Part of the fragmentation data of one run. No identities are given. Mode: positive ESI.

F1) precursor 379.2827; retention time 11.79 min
++++, over 50% | 379.2821
++, 5 to 20% | 93.0698,151.1464,158.0215,165.0326,174.0098,220.9127,307.8656,336.1761,339.2206

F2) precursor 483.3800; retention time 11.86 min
++++, over 50% | 483.3832
+++, 20 to 50% | 453.3668,481.3628
++, 5 to 20% | 133.9738,140.0485,182.0956,196.0964,227.1041,286.1409,337.1699

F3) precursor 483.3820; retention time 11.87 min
++++, over 50% | 483.3831
++, 5 to 20% | 136.0813,140.0693,153.1228,161.1295,321.2835,337.3413,442.3673,453.3632,481.3634

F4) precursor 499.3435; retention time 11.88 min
++++, over 50% | 499.3373
+++, 20 to 50% | 122.1033
++, 5 to 20% | 95.0827,141.0769,185.0959,201.1866,215.1807,227.1525,303.1479,466.3897

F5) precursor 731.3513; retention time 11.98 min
++++, over 50% | 267.0126,341.3062,383.3098,437.2890
+++, 20 to 50% | 213.0398,342.3090,403.2802,409.2969,438.2987,557.3309

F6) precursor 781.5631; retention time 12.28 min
++++, over 50% | 355.2647
+++, 20 to 50% | 356.2706
++, 5 to 20% | 326.2979,337.2458,357.2711,373.2808,727.5082,745.5485,779.5079,779.5447

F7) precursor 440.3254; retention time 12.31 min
++++, over 50% | 440.3255
+++, 20 to 50% | 158.0314,305.2789
++, 5 to 20% | 140.0702,159.0386,160.0448,187.0480
+, up to 5% | 157.0361,171.0012,199.0026

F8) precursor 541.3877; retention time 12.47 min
++++, over 50% | 541.3860
+++, 20 to 50% | 121.1016,136.0757,209.1911,538.2988,539.3643
++, 5 to 20% | 109.1084,187.1379,503.4225,539.2952

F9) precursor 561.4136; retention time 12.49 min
++++, over 50% | 561.4114
+++, 20 to 50% | 265.2528,309.2044,311.2163,559.4056
++, 5 to 20% | 175.1507,281.1695,283.1889,337.2332,339.2520

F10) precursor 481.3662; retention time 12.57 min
++++, over 50% | 481.3668
++, 5 to 20% | 96.0817,181.0751,256.9436,297.9857,298.9645,304.9677,352.0098,441.2926,479.3533

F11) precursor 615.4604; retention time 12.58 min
++++, over 50% | 613.4396,615.4607
+++, 20 to 50% | 299.1378
++, 5 to 20% | 211.2277,279.2391,286.1375,321.2384,595.4399,597.4548,599.4650

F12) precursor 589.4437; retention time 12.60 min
++++, over 50% | 589.4430
+++, 20 to 50% | 337.2383,343.1657,587.4273
++, 5 to 20% | 137.1373,163.1501,213.1212,344.1671,370.2225,466.2380

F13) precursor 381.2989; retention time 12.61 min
++++, over 50% | 153.0206,170.9952,174.9904,185.0114,189.0062,199.0253,381.3002
+++, 20 to 50% | 157.0153,167.0351,191.0025

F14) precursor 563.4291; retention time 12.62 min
++++, over 50% | 265.2535,561.4152,563.4322
+++, 20 to 50% | 135.1178,149.1323,247.2407,281.1724,283.1872,311.2201,339.2493

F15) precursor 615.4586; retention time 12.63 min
++++, over 50% | 613.4445,615.4589
+++, 20 to 50% | 599.4682
++, 5 to 20% | 202.0815,299.1383,319.2229,335.2111,336.1924,597.4615,600.4667

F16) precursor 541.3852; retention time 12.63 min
++++, over 50% | 541.3840
+++, 20 to 50% | 135.1187,161.1288,163.1450,281.2461,539.3771
++, 5 to 20% | 153.1306,175.1531,239.2442,333.2779

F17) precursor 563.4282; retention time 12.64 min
++++, over 50% | 311.2194,339.2500,563.4325
+++, 20 to 50% | 247.2408,265.2524,281.1766,283.1907,312.2260,340.2556,561.4153

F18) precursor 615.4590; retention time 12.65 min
++++, over 50% | 613.4442,615.4609
++, 5 to 20% | 205.1192,275.1269,319.2249,337.2321,338.2443,420.3549,517.4089,613.3367

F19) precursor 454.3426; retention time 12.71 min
++++, over 50% | 454.3434
+++, 20 to 50% | 172.0502
++, 5 to 20% | 63.0956,128.9645,179.0906,184.0806,213.0895,288.1553,305.2821,439.3312

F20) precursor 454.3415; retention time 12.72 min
++++, over 50% | 454.3458
+++, 20 to 50% | 172.0509,305.2822
++, 5 to 20% | 170.0619,173.0533,173.1370,213.0899,231.1299,306.2873,371.2217

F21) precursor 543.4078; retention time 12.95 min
++++, over 50% | 541.3885
+++, 20 to 50% | 97.0701,134.0751,191.1702,217.0919,240.0104,271.0790,397.3049,527.4061,539.7064

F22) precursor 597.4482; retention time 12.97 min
++++, over 50% | 595.4385,597.4474
+++, 20 to 50% | 95.0852,201.1267,316.2017,317.2080,318.2171,451.1147
++, 5 to 20% | 443.3756,540.3441

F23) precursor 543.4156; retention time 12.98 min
++++, over 50% | 543.4195
+++, 20 to 50% | 297.2057,541.3701
++, 5 to 20% | 97.0681,184.8905,189.1583,267.1563,313.2150,403.3263,460.3824

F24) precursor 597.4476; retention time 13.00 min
++++, over 50% | 595.4376,597.4449
+++, 20 to 50% | 131.0838,137.0979,303.2346,316.2007,318.2209
++, 5 to 20% | 136.1336,173.1161,542.2773

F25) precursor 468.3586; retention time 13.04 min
++++, over 50% | 468.3580
++, 5 to 20% | 172.1245,186.0655,187.0734,305.2788,306.2856,465.3788
+, up to 5% | 261.2566,284.8881,321.2336

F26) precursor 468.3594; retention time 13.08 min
++++, over 50% | 468.3594
+++, 20 to 50% | 305.2791
++, 5 to 20% | 133.1056,161.0951,164.0859,183.1056,186.0652,307.2248,350.1700,457.8142

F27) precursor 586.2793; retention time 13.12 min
++++, over 50% | 299.1399
+++, 20 to 50% | 300.1420,301.1548
++, 5 to 20% | 227.1167,286.1314,288.1473,302.1587
+, up to 5% | 271.1449,287.1335,504.3536

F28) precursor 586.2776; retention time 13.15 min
++++, over 50% | 299.1399
+++, 20 to 50% | 300.1427,301.1546
++, 5 to 20% | 286.1316,287.1344,288.1464,302.1586
+, up to 5% | 227.1181,269.1049,271.1444

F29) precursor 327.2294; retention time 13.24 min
++++, over 50% | 327.2302
+++, 20 to 50% | 256.2608,285.2773
++, 5 to 20% | 97.1073,135.1163,166.1035,196.0824,217.1551,277.9456,325.2104

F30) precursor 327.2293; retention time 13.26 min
++++, over 50% | 327.2294
+++, 20 to 50% | 256.2583,257.2717
++, 5 to 20% | 109.1201,115.9646,157.0113,166.0829,232.8705,260.0273,325.2176

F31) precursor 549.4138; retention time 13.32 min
++++, over 50% | 297.2060
+++, 20 to 50% | 298.2010,549.4168
++, 5 to 20% | 237.2303,256.0745,275.1972,298.2364,430.3759,497.4316,547.4377

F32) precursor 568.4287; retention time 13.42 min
++++, over 50% | 143.0852,145.1011,187.1477,209.1325
+++, 20 to 50% | 119.0863,147.1166,159.1164,173.1317,175.1477,197.1327

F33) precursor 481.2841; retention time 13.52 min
++++, over 50% | 481.2839
++, 5 to 20% | 123.0957,157.0984,164.0811,171.1209,172.0687,186.0137,189.0051,367.2337,400.2500

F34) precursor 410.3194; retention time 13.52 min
++++, over 50% | 151.0760
+++, 20 to 50% | 123.1196,135.1172,150.0650,152.0819,163.0739,177.0905,189.0930,191.1088,203.1048

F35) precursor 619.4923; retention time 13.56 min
++++, over 50% | 540.0079,617.4756,619.4869
+++, 20 to 50% | 339.2517,393.9727,415.9725,455.9909,477.9951,558.0231
++, 5 to 20% | 475.9909

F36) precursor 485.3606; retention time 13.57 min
++++, over 50% | 485.3621
++, 5 to 20% | 369.0873
+, up to 5% | 97.0622,106.0829,201.0315,239.1733,278.0382,377.1657,387.2147,442.9107

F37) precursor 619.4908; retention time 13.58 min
++++, over 50% | 540.0088,617.4753,619.4943
+++, 20 to 50% | 331.9554,339.2512,455.9914,475.9956,477.9898,558.0187
++, 5 to 20% | 337.2348

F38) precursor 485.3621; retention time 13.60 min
++++, over 50% | 485.3614
+, up to 5% | 118.0864,148.0396,175.0146,237.8870,247.2047,441.3727,443.0656,443.3431,483.3839

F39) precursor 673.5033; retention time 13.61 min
++++, over 50% | 673.5060
+++, 20 to 50% | 357.2831,671.4872
++, 5 to 20% | 148.1775,257.2238,278.2552,319.0994,319.2201,335.1586,457.2270

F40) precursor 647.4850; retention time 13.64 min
++++, over 50% | 647.4823
+++, 20 to 50% | 645.5075
++, 5 to 20% | 57.9472,174.9962,349.1734,415.3665,448.3237,482.3509,499.4467,607.3962

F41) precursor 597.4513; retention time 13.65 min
++++, over 50% | 597.4524
++, 5 to 20% | 245.2272,279.2337,300.1237,302.2176,321.2485,417.3753,595.3766,595.4209,595.4615

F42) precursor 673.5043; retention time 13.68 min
++++, over 50% | 357.2799,673.5049
+++, 20 to 50% | 107.0803,207.1361,215.1779,283.2698,301.1524,358.2844,396.2627,671.4855

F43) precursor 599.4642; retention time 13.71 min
++++, over 50% | 597.4515,599.4658
++, 5 to 20% | 151.1515,159.1180,167.0571,245.2273,323.2781,581.4626,590.8328,597.3608

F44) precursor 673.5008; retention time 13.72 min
++++, over 50% | 673.5001
+++, 20 to 50% | 357.2777,369.2104,671.4911
++, 5 to 20% | 179.1463,301.1573,358.2864,366.2593,395.2715,615.3875

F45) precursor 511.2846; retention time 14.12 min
++++, over 50% | 142.9390
++, 5 to 20% | 144.9313,239.1458,259.0443,290.1256,373.3270,424.8554,426.8071,489.8103,508.3447

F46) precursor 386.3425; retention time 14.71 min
++++, over 50% | 386.3430
++, 5 to 20% | 68.9426,118.0610,170.0181,213.9293,326.1912,372.3284,373.1776,383.4505,384.4483

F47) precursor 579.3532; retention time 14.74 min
++++, over 50% | 579.3486
++, 5 to 20% | 220.9964,234.1865,295.2307,345.2004,411.2565,422.1241,461.2880,576.3950,577.4818

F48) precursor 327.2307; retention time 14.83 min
++++, over 50% | 327.2313
+++, 20 to 50% | 215.8893,220.8730,233.9024,238.8822,325.2158
++, 5 to 20% | 115.9657,187.2303,230.8650,235.9002

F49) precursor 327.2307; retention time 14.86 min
++++, over 50% | 327.2326
+++, 20 to 50% | 186.2245,215.8914,220.8689,325.2148
++, 5 to 20% | 194.8714,213.8800,233.8978,235.8937,236.8973

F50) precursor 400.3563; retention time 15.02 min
++++, over 50% | 400.3585
++, 5 to 20% | 95.0888,143.9952,172.1367,194.1267,202.9871,217.1071,274.1977,357.1994,398.3460

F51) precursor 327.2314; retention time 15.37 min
++++, over 50% | 233.9008,327.2328
+++, 20 to 50% | 117.9593,162.9420,325.2184
++, 5 to 20% | 180.9489,215.8911,235.9012,236.8899,240.8729

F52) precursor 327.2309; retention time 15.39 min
++++, over 50% | 327.2282
+++, 20 to 50% | 115.9647,215.8901,230.8816,233.9014,243.8819,325.2139
++, 5 to 20% | 180.9480,192.8742,234.8992

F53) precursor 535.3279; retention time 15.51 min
++++, over 50% | 535.3278
++, 5 to 20% | 95.0870,173.0042,197.0670,229.0497,250.9324,272.1153,273.0999,355.2595,408.7874

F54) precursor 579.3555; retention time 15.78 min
++++, over 50% | 579.3599
++, 5 to 20% | 184.0702,241.1178,257.1385,334.9951,343.2458,345.2151,362.7726,453.2332,512.2751

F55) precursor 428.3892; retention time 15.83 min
++++, over 50% | 428.3918
++, 5 to 20% | 145.9771,185.0156,193.0415,259.1539,267.1050,361.1693,412.3634,413.3520,426.2916

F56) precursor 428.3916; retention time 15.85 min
++++, over 50% | 428.3876
++, 5 to 20% | 158.9957,169.0372,175.9446,190.1771,199.0249,205.0200,426.2727
+, up to 5% | 187.1003,339.1116

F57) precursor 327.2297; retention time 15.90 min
++++, over 50% | 327.2313
+++, 20 to 50% | 192.8729,202.8639,210.8815,228.9004,230.8651,235.8963,238.8764,243.8813
++, 5 to 20% | 284.2415

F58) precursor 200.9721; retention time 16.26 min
++++, over 50% | 96.9381
+++, 20 to 50% | 114.9462,137.9638,141.9357,155.9742,159.9461
++, 5 to 20% | 97.9399,132.9581,156.9808,177.9562

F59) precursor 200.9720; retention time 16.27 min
++++, over 50% | 96.9369,137.9633,141.9331
+++, 20 to 50% | 97.9410,114.9479,132.9580,155.9745
++, 5 to 20% | 115.9448,133.9739,159.9436

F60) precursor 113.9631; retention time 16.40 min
++++, over 50% | 99.9458,100.9557,101.9562,102.9511,104.9697
+++, 20 to 50% | 82.9897,98.9608,104.9505,106.0621

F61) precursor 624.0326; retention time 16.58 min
++++, over 50% | 622.0291
++, 5 to 20% | 477.9908,540.0063,558.0160
+, up to 5% | 331.9531,393.9707,455.9881,475.9919,541.0084,624.0293

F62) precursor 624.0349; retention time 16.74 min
++++, over 50% | 622.0298
++, 5 to 20% | 477.9885,540.0070,558.0150
+, up to 5% | 331.9543,393.9689,413.9758,455.9879,475.9941,624.0355

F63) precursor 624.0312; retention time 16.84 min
++++, over 50% | 622.0291
++, 5 to 20% | 477.9889,540.0058,558.0160
+, up to 5% | 393.9699,413.9770,415.9715,455.9875,475.9954,624.0325

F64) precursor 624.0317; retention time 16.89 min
++++, over 50% | 622.0294
++, 5 to 20% | 475.9934,477.9883,540.0062,558.0157
+, up to 5% | 393.9696,413.9772,415.9711,455.9865,624.0323

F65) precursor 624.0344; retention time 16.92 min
++++, over 50% | 622.0291
++, 5 to 20% | 477.9899,540.0063,558.0160
+, up to 5% | 331.9532,393.9705,413.9750,455.9865,475.9922,624.0349

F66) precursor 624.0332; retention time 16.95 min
++++, over 50% | 622.0284
++, 5 to 20% | 477.9883,540.0048,558.0114
+, up to 5% | 393.9690,415.9708,455.9867,457.9796,475.9916,624.0332

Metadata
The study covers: Homo sapiens, Rattus norvegicus
Mass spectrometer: maXis
Preparation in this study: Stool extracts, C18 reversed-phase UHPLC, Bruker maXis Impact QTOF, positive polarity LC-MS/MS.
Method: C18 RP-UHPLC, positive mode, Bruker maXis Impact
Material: stool
Dataset: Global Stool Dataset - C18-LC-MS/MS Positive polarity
